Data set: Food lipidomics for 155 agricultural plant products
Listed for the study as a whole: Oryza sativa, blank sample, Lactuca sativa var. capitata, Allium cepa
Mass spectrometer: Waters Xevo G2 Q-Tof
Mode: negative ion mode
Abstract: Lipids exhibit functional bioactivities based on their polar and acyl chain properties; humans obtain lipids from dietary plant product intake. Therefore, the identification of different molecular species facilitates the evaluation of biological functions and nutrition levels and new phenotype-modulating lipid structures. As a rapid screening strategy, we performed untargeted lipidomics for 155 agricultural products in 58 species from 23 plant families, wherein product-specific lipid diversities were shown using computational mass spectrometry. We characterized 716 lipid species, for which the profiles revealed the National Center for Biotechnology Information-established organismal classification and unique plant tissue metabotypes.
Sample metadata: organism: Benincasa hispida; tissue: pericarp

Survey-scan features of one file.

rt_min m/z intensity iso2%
13.48 168.887 2.1e2 -
13.48 148.054 2.0e2 -
13.49 341.052 1.9e2 -
13.49 180.843 5.1e2 -
13.49 219.850 4.3e2 -
13.49 210.948 4.3e2 -
13.50 182.916 4.9e2 -
13.50 143.865 2.3e2 -
13.50 276.744 2.0e2 -
13.50 695.465 1.8e2 -
13.51 214.881 2.5e2 -
13.51 130.040 2.4e2 -
13.52 221.847 3.0e2 -
13.52 178.977 2.4e2 -
13.52 189.858 2.4e2 -
13.53 160.843 4.8e2 -
13.53 134.863 5.4e2 -
13.53 107.028 1.8e2 -
13.54 187.859 5.4e2 -
13.54 210.951 3.9e2 -
13.54 671.465 1.7e2 -
13.54 199.803 2.8e2 -
13.54 256.958 2.2e2 -
13.54 142.884 1.7e2 -
13.55 160.847 2.2e2 -
13.55 146.966 2.1e2 -
13.57 180.929 5.7e2 -
13.57 219.847 5.1e2 -
13.57 257.820 1.7e2 -
13.58 136.864 4.4e2 -
13.58 197.809 4.3e2 -
13.58 168.885 3.7e2 -
13.58 144.884 2.8e2 -
13.58 232.765 2.5e2 -
13.58 341.049 1.8e2 -
13.59 199.798 2.0e2 -
13.59 106.039 1.9e2 -
13.59 180.840 5.5e2 -
13.59 134.037 1.9e2 -
13.59 324.717 1.8e2 -
13.59 184.955 2.8e2 -
13.60 234.766 1.8e2 -
13.60 189.865 2.7e2 -
13.60 137.011 2.5e2 -
13.61 322.717 2.9e2 -
13.61 180.920 4.2e2 -
13.62 162.837 4.9e2 -
13.62 160.838 3.5e2 -
13.62 189.858 2.5e2 -
13.63 199.805 3.2e2 -
13.63 148.052 2.4e2 -
13.64 142.886 2.8e2 -
13.64 671.471 2.1e2 -
13.64 257.818 3.3e2 -
13.64 141.869 1.9e2 -
13.64 243.898 5.6e2 -
13.65 180.924 5.4e2 -
13.65 230.766 2.1e2 -
13.65 134.868 4.3e2 -
13.65 206.979 2.1e2 -
13.66 144.882 4.1e2 -
13.66 162.843 3.8e2 -
13.66 322.712 3.1e2 -
13.66 143.866 1.9e2 -
13.66 136.052 1.7e2 -
13.66 278.732 4.9e2 -
13.66 168.886 2.9e2 -
13.66 341.045 2.1e2 -
13.66 245.902 1.7e2 -
13.67 324.708 2.0e2 -
13.67 178.977 2.0e2 -
13.67 107.023 2.0e2 -
13.68 318.722 2.8e2 -
13.68 141.873 2.4e2 -
13.68 169.875 2.0e2 -
13.68 322.717 2.3e2 -
13.68 671.481 1.9e2 -
13.68 134.034 1.8e2 -
13.69 214.880 3.6e2 -
13.69 182.922 6.5e2 -
13.69 210.950 3.6e2 -
13.69 136.862 2.2e2 -
13.70 130.040 3.7e2 -
13.71 119.024 1.9e2 -
13.71 189.856 4.7e2 -
13.71 142.886 1.9e2 -
13.72 206.973 1.7e2 -
13.72 320.714 3.5e2 -
13.73 219.848 4.8e2 -
13.73 232.764 2.3e2 -
13.73 137.013 2.1e2 -
13.73 199.806 2.9e2 -
13.73 130.045 2.4e2 -
13.74 257.824 1.8e2 -
13.74 230.768 2.2e2 -
13.74 121.043 1.9e2 -
13.74 182.923 4.7e2 -
13.74 134.038 3.0e2 -
13.75 182.835 1.8e2 -
13.75 187.865 5.2e2 -
